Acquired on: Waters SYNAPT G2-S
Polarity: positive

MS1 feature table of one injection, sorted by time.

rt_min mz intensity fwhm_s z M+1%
6.42 477.261 2.5e2 1 - -
6.43 175.625 3.7e2 1 2 32
6.43 446.274 2.6e2 2 - -
6.43 194.119 1.9e2 1 - -
6.44 558.320 3.0e2 4 - -
6.44 171.113 2.5e2 1 - -
6.44 492.283 2.1e2 1 - -
6.44 388.175 1.9e2 1 - -
6.44 634.320 2.4e2 2 - -
6.45 421.235 1.9e2 4 - -
6.45 170.128 2.8e2 1 - -
6.46 111.092 3.2e2 1 - -
6.47 136.061 2.3e2 3 - -
6.48 244.641 2.9e2 1 - -
6.48 345.280 4.0e2 1 - -
6.49 331.214 3.7e2 2 - -
6.49 634.314 2.1e2 1 - -
6.50 448.256 3.0e2 2 - -
6.50 447.273 2.6e2 1 - -
6.51 274.181 3.2e2 1 - -
6.51 331.216 2.5e2 2 - -
6.52 421.235 2.1e2 5 - -
6.52 147.011 3.5e2 2 - -
6.52 150.113 2.1e2 1 - -
6.53 492.283 2.1e2 2 - -
6.54 175.627 2.9e2 5 - -
6.55 124.040 2.2e2 1 - -
6.55 331.715 2.3e2 1 - -
6.55 140.002 2.7e2 4 - -
6.56 446.262 2.5e2 5 - -
6.59 477.262 2.9e2 3 - -
6.60 158.997 2.4e2 3 - -
6.61 279.092 2.9e2 1 - -
6.61 331.212 2.5e2 4 - -
6.61 513.309 2.0e2 2 - -
6.61 274.178 2.7e2 2 - -
6.62 104.071 2.1e2 2 - -
6.62 170.129 3.2e2 1 - -
6.62 634.316 3.3e2 4 - -
6.62 298.108 2.3e2 2 - -
